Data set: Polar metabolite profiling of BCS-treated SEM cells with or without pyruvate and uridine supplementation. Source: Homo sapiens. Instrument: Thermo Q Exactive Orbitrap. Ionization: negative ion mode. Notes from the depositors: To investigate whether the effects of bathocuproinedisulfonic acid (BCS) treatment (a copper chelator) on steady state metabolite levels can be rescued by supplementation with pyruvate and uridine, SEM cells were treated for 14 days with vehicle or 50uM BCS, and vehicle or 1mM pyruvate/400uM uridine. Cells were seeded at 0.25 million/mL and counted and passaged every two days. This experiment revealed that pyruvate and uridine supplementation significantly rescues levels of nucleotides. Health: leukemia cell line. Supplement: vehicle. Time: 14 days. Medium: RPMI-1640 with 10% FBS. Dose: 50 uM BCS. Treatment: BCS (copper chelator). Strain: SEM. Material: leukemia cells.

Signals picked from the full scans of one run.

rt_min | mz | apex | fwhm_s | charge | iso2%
0.29 | 91.022 | 2.6e6 | 6 | - | -
0.38 | 91.022 | 2.7e6 | 16 | - | -
0.76 | 91.022 | 2.5e6 | 8 | - | -
1.07 | 91.022 | 2.7e6 | 12 | - | -
1.26 | 91.022 | 2.9e6 | 14 | - | -
1.46 | 94.981 | 1.8e6 | 80 | - | -
1.75 | 885.556 | 9.8e6 | 7 | 1 | 19
1.75 | 94.981 | 1.9e6 | 19 | - | -
1.75 | 883.540 | 1.4e6 | 7 | 1 | -
1.77 | 339.200 | 5.7e6 | 7 | 1 | 4
1.77 | 654.304 | 3.9e6 | 6 | 1 | 4
1.77 | 325.185 | 2.7e7 | 7 | 1 | 4
1.77 | 788.550 | 5.8e6 | 9 | 1 | 16
1.79 | 311.169 | 3.3e7 | 8 | 1 | 5
1.79 | 312.291 | 2.0e6 | 7 | 1 | -
1.79 | 284.259 | 1.8e6 | 7 | 1 | -
1.80 | 766.545 | 2.4e6 | 13 | 1 | 14
1.81 | 297.153 | 1.8e7 | 7 | 1 | 4
1.81 | 283.264 | 9.2e6 | 9 | 1 | -
1.82 | 255.233 | 1.4e7 | 9 | 1 | 1
1.84 | 350.975 | 2.7e7 | 9 | 1 | 8
1.84 | 276.987 | 1.7e6 | 9 | 1 | -
1.86 | 379.007 | 3.3e8 | 9 | 1 | 8
1.86 | 422.996 | 3.3e8 | 9 | 1 | 8
1.86 | 333.014 | 4.3e7 | 9 | 1 | 9
1.86 | 306.985 | 3.0e7 | 9 | 1 | 7
1.86 | 364.987 | 4.5e6 | 9 | 1 | 14
1.87 | 226.018 | 7.7e7 | 9 | 1 | 4
1.87 | 153.997 | 4.5e7 | 12 | 1 | 5
1.87 | 242.013 | 2.2e7 | 9 | 1 | 4
1.87 | 847.007 | 1.9e7 | 9 | 1 | 25
1.87 | 152.989 | 6.7e6 | 12 | 1 | -
1.87 | 347.034 | 5.9e6 | 8 | 1 | 3
1.87 | 454.968 | 4.5e6 | 9 | 1 | -
1.87 | 332.006 | 4.0e6 | 9 | - | -
1.87 | 349.009 | 2.9e6 | 9 | 1 | 18
1.87 | 820.575 | 2.4e6 | 21 | 1 | 19
1.87 | 169.992 | 2.2e6 | 12 | - | -
1.87 | 180.013 | 1.9e6 | 12 | - | -
1.87 | 846.593 | 1.6e6 | 16 | 1 | -
1.87 | 260.992 | 1.6e6 | 8 | 1 | -
1.87 | 265.029 | 1.6e6 | 9 | 1 | -
1.87 | 227.202 | 1.5e6 | 9 | - | -
1.87 | 275.979 | 1.4e6 | 8 | - | -
1.89 | 374.245 | 5.6e6 | 9 | 1 | 4
1.89 | 408.981 | 2.7e6 | 9 | 1 | 22
1.91 | 274.003 | 1.5e6 | 6 | 1 | -
1.92 | 293.176 | 4.3e6 | 9 | 1 | -
1.94 | 309.171 | 1.6e6 | 8 | 1 | -
1.94 | 547.962 | 1.1e7 | 10 | 1 | 40
1.97 | 763.566 | 1.5e6 | 15 | 1 | 16
2.01 | 171.139 | 2.8e6 | 12 | 1 | -
2.01 | 394.965 | 1.6e6 | 4 | 1 | 7
2.03 | 346.051 | 1.7e6 | 15 | 1 | 6
2.04 | 157.123 | 1.1e7 | 9 | 1 | -
2.08 | 333.092 | 7.3e6 | 6 | 1 | 4
2.08 | 289.102 | 2.3e6 | 6 | 1 | 5
2.09 | 192.049 | 9.8e6 | 9 | 1 | 4
2.09 | 165.041 | 4.1e6 | 9 | 1 | 9
2.11 | 143.108 | 5.5e6 | 12 | 1 | -
2.19 | 242.176 | 3.0e7 | 6 | 1 | 1
2.21 | 457.053 | 2.1e6 | 6 | 1 | 8
2.24 | 129.092 | 5.7e6 | 7 | 1 | -
2.26 | 94.981 | 2.1e6 | 21 | - | -
2.26 | 138.020 | 1.7e6 | 7 | - | -
2.26 | 153.023 | 1.6e6 | 9 | 1 | 4
2.29 | 228.160 | 3.5e6 | 5 | 1 | -
2.34 | 135.056 | 3.7e7 | 6 | 1 | -
2.34 | 155.986 | 2.4e7 | 6 | 1 | 32
2.34 | 115.076 | 8.3e6 | 6 | 1 | -
2.34 | 125.988 | 5.3e6 | 6 | 1 | 32
2.34 | 199.976 | 4.1e6 | 6 | 1 | 33
2.34 | 161.036 | 3.4e6 | 6 | 1 | -
2.34 | 165.067 | 2.8e6 | 6 | 1 | -
2.34 | 129.056 | 2.5e6 | 6 | 1 | -
2.34 | 121.041 | 2.3e6 | 6 | - | -
2.34 | 237.052 | 2.2e6 | 4 | 1 | -
2.34 | 149.036 | 1.6e6 | 6 | - | -
2.34 | 177.031 | 1.5e6 | 7 | - | -
2.36 | 259.031 | 8.2e6 | 6 | 2 | -
2.46 | 91.022 | 2.7e6 | 52 | - | -
2.51 | 94.980 | 2.0e6 | 18 | - | -
2.59 | 91.022 | 3.1e6 | 8 | - | -
2.66 | 170.001 | 4.9e6 | 8 | - | -
2.66 | 161.989 | 1.5e6 | 20 | - | -
2.79 | 171.999 | 2.9e6 | 15 | 1 | -
2.81 | 120.999 | 9.9e6 | 73 | - | -
2.81 | 149.997 | 3.4e6 | 88 | - | -
2.81 | 150.990 | 1.9e6 | 87 | - | -
2.88 | 259.532 | 1.7e6 | 26 | - | -
2.89 | 193.008 | 1.0e7 | 128 | - | -
2.89 | 94.981 | 2.2e6 | 32 | - | -
2.89 | 448.966 | 1.3e6 | 54 | - | -
2.91 | 178.992 | 7.2e7 | 82 | 1 | 5
2.91 | 148.994 | 4.4e7 | 85 | - | -
2.91 | 222.982 | 1.9e7 | 64 | 1 | -
2.91 | 169.992 | 1.1e7 | 63 | - | -
2.91 | 259.031 | 6.1e6 | 26 | - | -
2.91 | 164.989 | 6.0e6 | 95 | 1 | -
2.91 | 161.989 | 1.8e6 | 63 | - | -
2.91 | 150.002 | 1.4e6 | 72 | - | -
2.93 | 446.971 | 1.6e7 | 56 | 1 | -
2.94 | 147.020 | 2.7e6 | 84 | - | -
3.09 | 91.022 | 2.8e6 | 9 | - | -
3.24 | 91.022 | 3.1e6 | 7 | - | -
3.24 | 126.968 | 1.7e6 | 8 | - | -
3.34 | 410.960 | 1.2e7 | 15 | 1 | 8
3.34 | 381.970 | 1.8e6 | 24 | - | -
3.34 | 319.969 | 2.6e6 | 15 | 1 | 9
3.37 | 459.912 | 3.4e6 | 34 | - | -
3.42 | 458.909 | 2.0e7 | 33 | - | -
3.42 | 91.022 | 3.6e6 | 24 | - | -
3.42 | 124.991 | 2.0e6 | 10 | - | -
3.48 | 460.904 | 3.2e6 | 34 | - | -
3.51 | 110.991 | 5.2e6 | 15 | - | -
3.51 | 365.975 | 3.6e6 | 31 | 1 | -
3.51 | 429.935 | 3.4e6 | 38 | - | -
3.54 | 126.968 | 7.4e6 | 15 | 1 | -
3.59 | 426.937 | 1.7e8 | 44 | 1 | 13
3.59 | 292.964 | 7.9e6 | 54 | - | -
3.59 | 338.958 | 4.5e6 | 46 | - | -
3.59 | 170.958 | 1.5e6 | 40 | - | -
3.66 | 122.991 | 1.1e7 | 16 | - | -
3.68 | 289.953 | 2.0e6 | 47 | - | -
3.71 | 129.019 | 7.7e6 | 13 | - | -
3.71 | 142.963 | 2.9e6 | 57 | - | -
3.73 | 291.957 | 1.7e6 | 46 | - | -
3.73 | 184.961 | 6.4e7 | 67 | 1 | 9
3.73 | 228.951 | 9.2e6 | 41 | - | -
3.76 | 126.968 | 8.8e6 | 51 | - | -
3.76 | 91.022 | 1.9e6 | 15 | - | -
3.78 | 154.963 | 2.1e7 | 65 | - | -
3.81 | 110.991 | 1.4e7 | 16 | - | -
3.81 | 123.009 | 2.0e6 | 67 | - | -
3.81 | 268.046 | 1.6e6 | 31 | - | -
3.83 | 382.947 | 1.9e6 | 50 | - | -
3.83 | 394.761 | 1.6e6 | 19 | - | -
3.93 | 156.959 | 2.0e6 | 45 | - | -
3.93 | 106.996 | 1.6e6 | 6 | - | -
3.93 | 232.986 | 1.5e6 | 6 | - | -
3.95 | 257.874 | 2.9e6 | 16 | - | -
3.95 | 94.996 | 1.9e6 | 25 | - | -
3.95 | 824.911 | 1.5e6 | 16 | - | -
3.97 | 395.184 | 1.4e6 | 4 | - | -
3.98 | 258.097 | 1.8e6 | 16 | - | -
4.05 | 153.992 | 8.8e6 | 25 | 1 | -
4.05 | 229.016 | 1.4e6 | 6 | - | -
4.08 | 822.913 | 4.3e6 | 60 | - | -
4.08 | 257.963 | 4.2e6 | 10 | - | -
4.08 | 153.988 | 1.6e6 | 7 | - | -
4.08 | 278.983 | 1.5e6 | 6 | - | -
4.09 | 258.010 | 4.3e6 | 16 | - | -
4.10 | 257.867 | 2.2e6 | 3 | - | -
4.10 | 87.996 | 1.9e6 | 18 | - | -
4.10 | 307.003 | 1.5e6 | 7 | - | -
4.12 | 258.977 | 3.0e6 | 7 | - | -
4.12 | 112.987 | 1.6e6 | 25 | - | -
4.12 | 618.957 | 1.4e6 | 6 | - | -
4.15 | 106.996 | 2.4e6 | 10 | - | -
4.15 | 258.086 | 2.0e6 | 7 | - | -
4.15 | 155.966 | 1.7e6 | 48 | - | -
4.17 | 107.991 | 5.3e6 | 72 | - | -
4.17 | 258.090 | 4.0e6 | 16 | - | -
4.17 | 823.916 | 1.4e6 | 43 | - | -
4.20 | 257.970 | 1.2e7 | 12 | - | -
4.20 | 812.923 | 1.6e6 | 15 | - | -
4.22 | 94.996 | 2.0e6 | 7 | - | -
4.25 | 153.992 | 1.2e7 | 38 | - | -
4.25 | 395.167 | 2.8e6 | 16 | - | -
4.25 | 259.970 | 2.4e6 | 7 | - | -
4.25 | 168.045 | 1.7e6 | 7 | - | -
4.25 | 138.968 | 1.6e6 | 21 | - | -
4.27 | 258.097 | 2.6e6 | 10 | - | -
4.27 | 212.984 | 1.8e6 | 16 | - | -
4.30 | 124.994 | 8.2e6 | 69 | - | -
4.30 | 301.011 | 2.5e6 | 23 | - | -
4.30 | 197.977 | 1.3e6 | 6 | - | -
4.32 | 168.984 | 7.6e6 | 38 | - | -
4.32 | 229.959 | 5.9e6 | 70 | - | -
4.32 | 94.996 | 3.4e6 | 22 | - | -
4.34 | 122.991 | 3.5e7 | 41 | - | -
4.34 | 87.996 | 2.8e6 | 13 | - | -
4.34 | 106.996 | 2.6e6 | 12 | - | -
4.34 | 395.184 | 2.0e6 | 5 | - | -
4.34 | 124.987 | 2.0e6 | 53 | - | -
4.34 | 228.997 | 1.6e6 | 12 | - | -
4.36 | 257.864 | 1.7e6 | 8 | - | -
4.37 | 233.977 | 1.3e6 | 7 | - | -
4.39 | 394.756 | 3.3e6 | 10 | - | -
4.39 | 175.486 | 1.6e6 | 7 | - | -
4.39 | 382.966 | 1.4e6 | 6 | - | -
4.41 | 394.896 | 2.9e6 | 18 | - | -
4.42 | 148.994 | 9.7e6 | 42 | - | -
4.42 | 258.977 | 3.4e6 | 9 | - | -
4.42 | 212.018 | 1.8e6 | 16 | - | -
4.44 | 257.963 | 6.0e6 | 7 | - | -
4.44 | 234.970 | 2.0e6 | 49 | - | -
4.44 | 188.984 | 1.4e6 | 18 | - | -
4.46 | 258.018 | 2.2e6 | 25 | - | -
4.47 | 112.987 | 2.1e6 | 13 | - | -
4.47 | 88.107 | 1.7e6 | 25 | - | -
4.47 | 173.007 | 1.7e6 | 26 | - | -
4.47 | 791.017 | 1.6e6 | 7 | - | -
4.47 | 197.977 | 1.6e6 | 6 | - | -
4.49 | 395.008 | 6.4e6 | 21 | - | -
4.49 | 122.991 | 3.6e7 | 7 | - | -
4.49 | 106.996 | 2.5e6 | 12 | - | -
4.49 | 258.026 | 1.7e6 | 34 | - | -
4.49 | 154.993 | 1.5e6 | 10 | - | -
4.49 | 229.016 | 1.5e6 | 18 | - | -
4.51 | 257.937 | 1.4e6 | 25 | - | -
4.51 | 87.996 | 3.7e6 | 7 | - | -
4.54 | 139.023 | 1.6e6 | 16 | - | -
4.54 | 205.974 | 1.4e6 | 18 | - | -
4.56 | 168.984 | 7.2e6 | 80 | - | -
4.56 | 258.097 | 3.5e6 | 15 | - | -
4.56 | 138.002 | 2.9e6 | 44 | - | -
4.56 | 395.181 | 2.8e6 | 7 | - | -
4.56 | 168.045 | 1.4e6 | 22 | - | -
4.58 | 257.864 | 1.6e6 | 3 | - | -
4.59 | 110.991 | 2.9e7 | 54 | - | -
4.59 | 172.023 | 6.5e6 | 38 | - | -
4.61 | 394.923 | 7.1e6 | 7 | - | -
4.61 | 201.992 | 3.8e6 | 89 | - | -
4.61 | 153.988 | 2.4e6 | 18 | - | -
4.64 | 87.996 | 3.5e6 | 10 | - | -
4.64 | 138.968 | 2.3e6 | 23 | - | -
4.64 | 822.913 | 1.6e6 | 15 | - | -
4.66 | 257.992 | 1.1e7 | 28 | - | -
4.66 | 199.010 | 1.1e7 | 108 | 1 | -
4.66 | 395.173 | 4.3e6 | 19 | - | -
4.69 | 174.984 | 9.0e6 | 98 | - | -
4.69 | 258.000 | 5.6e6 | 20 | - | -
4.69 | 258.092 | 5.5e6 | 27 | - | -
4.69 | 226.008 | 4.7e6 | 75 | - | -
4.69 | 153.988 | 2.8e6 | 4 | - | -
4.69 | 198.002 | 2.3e6 | 23 | - | -
4.69 | 189.992 | 1.9e6 | 50 | - | -
4.69 | 212.018 | 1.6e6 | 13 | - | -
4.69 | 243.985 | 1.6e6 | 10 | - | -
4.69 | 88.107 | 1.5e6 | 16 | - | -
4.69 | 353.975 | 1.4e6 | 31 | - | -
4.71 | 212.984 | 2.7e6 | 12 | - | -
4.71 | 206.990 | 1.9e6 | 10 | - | -
4.71 | 229.999 | 1.5e6 | 18 | - | -
4.73 | 196.979 | 1.5e7 | 108 | - | -
4.73 | 394.752 | 3.7e6 | 6 | - | -
4.73 | 94.996 | 3.1e6 | 12 | - | -
4.73 | 88.106 | 1.5e6 | 13 | - | -
4.76 | 350.975 | 7.7e7 | 107 | 1 | -
4.76 | 151.981 | 6.5e6 | 57 | - | -
4.76 | 175.486 | 1.3e6 | 6 | - | -
4.78 | 257.970 | 1.3e7 | 15 | - | -
4.78 | 275.972 | 4.7e6 | 107 | - | -
4.78 | 106.996 | 2.7e6 | 15 | - | -
4.78 | 111.994 | 2.2e6 | 48 | - | -
4.78 | 228.008 | 1.5e6 | 15 | - | -
4.81 | 260.987 | 1.9e7 | 107 | - | -
4.81 | 257.996 | 1.4e7 | 61 | - | -
4.81 | 245.982 | 8.5e6 | 93 | 1 | -
4.81 | 186.957 | 1.5e6 | 9 | - | -
4.83 | 258.087 | 3.8e6 | 12 | - | -
4.83 | 395.168 | 3.0e6 | 10 | - | -
4.83 | 138.991 | 2.1e6 | 7 | - | -
4.83 | 112.987 | 1.7e6 | 20 | - | -
4.86 | 198.990 | 1.2e7 | 105 | - | -
4.86 | 134.007 | 2.3e6 | 69 | - | -
4.86 | 184.023 | 1.6e6 | 13 | - | -
4.86 | 257.865 | 1.5e6 | 8 | - | -
4.86 | 207.982 | 1.4e6 | 6 | - | -
4.88 | 152.989 | 1.7e8 | 119 | 1 | -
4.88 | 122.991 | 3.8e7 | 6 | - | -
4.88 | 200.018 | 1.9e7 | 104 | - | -
4.88 | 170.995 | 9.0e6 | 108 | - | -
4.88 | 172.023 | 7.3e6 | 64 | - | -
4.88 | 106.996 | 2.6e6 | 10 | - | -
4.91 | 204.979 | 5.2e6 | 98 | - | -
4.91 | 87.996 | 4.0e6 | 6 | - | -
4.91 | 232.993 | 3.1e6 | 10 | - | -
4.91 | 235.977 | 1.9e6 | 38 | - | -
4.91 | 258.099 | 1.7e6 | 15 | - | -
4.93 | 87.885 | 1.4e7 | 50 | - | -
4.93 | 124.994 | 6.3e6 | 54 | - | -
4.93 | 138.991 | 2.2e6 | 6 | - | -
4.93 | 168.045 | 1.8e6 | 10 | - | -
4.93 | 189.992 | 1.7e6 | 9 | - | -
4.93 | 229.999 | 1.5e6 | 7 | - | -
4.93 | 197.977 | 1.5e6 | 6 | - | -
4.93 | 229.016 | 1.4e6 | 7 | - | -
4.95 | 205.974 | 2.0e6 | 20 | - | -
4.98 | 110.991 | 2.9e7 | 16 | - | -
4.98 | 227.005 | 1.3e7 | 100 | - | -
4.98 | 274.980 | 6.3e6 | 90 | - | -
4.98 | 94.996 | 3.3e6 | 18 | - | -
4.98 | 261.974 | 2.6e6 | 6 | - | -
4.98 | 153.989 | 2.2e6 | 13 | - | -
5.00 | 258.010 | 6.5e6 | 77 | - | -
5.00 | 88.106 | 1.6e6 | 20 | - | -
5.00 | 352.981 | 1.5e6 | 40 | - | -
5.02 | 257.937 | 1.6e6 | 20 | - | -
5.03 | 153.992 | 1.2e7 | 9 | - | -
5.03 | 171.988 | 6.4e6 | 105 | - | -
5.03 | 201.021 | 2.7e6 | 32 | - | -
5.03 | 228.008 | 1.4e6 | 7 | - | -
5.05 | 395.008 | 7.1e6 | 20 | - | -
5.05 | 138.986 | 2.9e8 | 110 | - | -
5.05 | 258.984 | 2.9e8 | 108 | - | -
5.05 | 229.987 | 1.9e8 | 108 | - | -
5.05 | 110.991 | 2.9e7 | 42 | - | -
5.05 | 242.982 | 1.3e7 | 106 | 1 | -
5.05 | 230.981 | 5.5e6 | 19 | - | -
5.05 | 305.970 | 3.9e6 | 70 | - | -
5.05 | 207.982 | 1.8e6 | 7 | - | -
5.08 | 123.999 | 4.3e6 | 51 | - | -
5.08 | 106.996 | 3.4e6 | 4 | - | -
5.08 | 123.986 | 2.2e6 | 18 | - | -
5.08 | 202.987 | 1.9e6 | 9 | - | -
5.08 | 200.013 | 1.7e6 | 58 | - | -
5.08 | 260.969 | 1.5e6 | 6 | - | -
5.10 | 169.992 | 1.3e8 | 110 | - | -
5.10 | 155.992 | 9.7e6 | 89 | - | -
5.10 | 258.000 | 5.7e6 | 7 | - | -
5.10 | 395.000 | 5.6e6 | 60 | - | -
5.10 | 184.023 | 1.7e6 | 18 | - | -
5.10 | 176.984 | 1.5e6 | 6 | - | -
5.12 | 258.018 | 2.4e6 | 33 | - | -
5.12 | 233.982 | 1.4e7 | 105 | 1 | -
5.12 | 87.996 | 5.7e6 | 12 | - | -
5.12 | 98.743 | 4.8e6 | 78 | - | -
5.12 | 88.106 | 2.0e6 | 16 | - | -
5.14 | 261.980 | 1.8e7 | 102 | - | -
5.14 | 257.869 | 4.3e6 | 16 | - | -
5.15 | 257.996 | 1.4e7 | 15 | - | -
5.15 | 174.002 | 2.5e6 | 60 | - | -
5.17 | 275.979 | 4.4e7 | 104 | - | -
5.17 | 205.987 | 1.3e7 | 108 | 1 | -
5.17 | 199.982 | 7.8e6 | 107 | - | -
5.17 | 277.975 | 5.1e6 | 49 | - | -
5.20 | 87.885 | 2.1e7 | 18 | - | -
5.20 | 154.985 | 9.0e6 | 120 | - | -
5.20 | 795.940 | 3.4e6 | 41 | - | -
5.20 | 232.986 | 3.1e6 | 12 | - | -
5.20 | 225.997 | 2.6e6 | 6 | - | -
5.22 | 231.990 | 2.0e7 | 108 | - | -
5.22 | 395.168 | 4.2e6 | 4 | - | -
5.22 | 189.992 | 1.9e6 | 34 | - | -
5.22 | 229.999 | 1.4e6 | 10 | - | -
5.24 | 395.179 | 3.5e6 | 18 | - | -
5.24 | 395.051 | 1.9e6 | 4 | - | -
5.25 | 122.991 | 3.5e7 | 22 | - | -
5.25 | 185.969 | 5.2e6 | 95 | - | -
5.25 | 228.978 | 4.3e6 | 31 | - | -
5.25 | 202.987 | 2.3e6 | 12 | - | -
5.25 | 88.107 | 2.1e6 | 20 | - | -
5.25 | 212.017 | 1.7e6 | 16 | - | -
5.25 | 352.981 | 1.7e6 | 10 | - | -
5.25 | 170.991 | 1.5e6 | 7 | - | -
5.27 | 394.752 | 4.3e6 | 15 | - | -
5.27 | 162.002 | 3.7e6 | 101 | - | -
5.27 | 138.988 | 3.2e6 | 10 | - | -
5.27 | 262.983 | 2.7e6 | 4 | - | -
5.27 | 124.987 | 1.7e6 | 15 | - | -
5.29 | 395.020 | 9.6e6 | 8 | - | -
5.29 | 307.022 | 1.8e6 | 57 | - | -
5.30 | 231.982 | 1.7e7 | 102 | - | -
5.32 | 257.967 | 1.5e7 | 92 | - | -
5.32 | 216.979 | 5.5e6 | 101 | - | -
5.32 | 111.994 | 1.5e6 | 9 | - | -
5.34 | 259.977 | 1.8e8 | 110 | 1 | -
5.34 | 122.991 | 3.4e7 | 7 | - | -
5.34 | 87.996 | 5.9e6 | 9 | - | -
5.34 | 256.973 | 4.5e6 | 19 | - | -
5.34 | 94.996 | 3.7e6 | 13 | - | -
5.34 | 306.967 | 3.3e6 | 6 | - | -
5.34 | 177.979 | 2.9e6 | 48 | - | -
5.34 | 395.183 | 2.8e6 | 4 | - | -
5.34 | 139.985 | 2.5e6 | 69 | - | -
5.34 | 197.977 | 1.8e6 | 13 | - | -
5.34 | 112.987 | 1.8e6 | 15 | - | -
5.34 | 176.984 | 1.5e6 | 9 | - | -
5.37 | 273.976 | 4.1e7 | 108 | - | -
5.37 | 303.974 | 3.4e7 | 105 | - | -
5.37 | 139.989 | 1.9e7 | 108 | - | -
5.37 | 140.982 | 1.5e7 | 107 | - | -
5.37 | 217.986 | 6.4e6 | 99 | - | -
5.37 | 203.995 | 5.7e6 | 102 | - | -
5.37 | 171.015 | 4.1e6 | 95 | - | -
5.37 | 234.969 | 2.1e6 | 6 | - | -
5.37 | 205.974 | 1.8e6 | 9 | - | -
5.39 | 257.981 | 2.1e9 | 107 | - | -
5.39 | 259.984 | 2.3e8 | 107 | - | -
5.39 | 395.051 | 2.6e6 | 6 | - | -
5.39 | 261.204 | 2.2e6 | 108 | - | -
5.39 | 87.885 | 2.0e7 | 7 | - | -
5.39 | 352.970 | 7.5e6 | 98 | - | -
5.39 | 241.974 | 1.7e6 | 9 | - | -
5.41 | 394.743 | 2.5e6 | 11 | - | -
5.42 | 213.992 | 1.1e7 | 104 | - | -
5.42 | 258.093 | 5.4e6 | 8 | - | -
5.42 | 215.995 | 5.2e6 | 98 | - | -
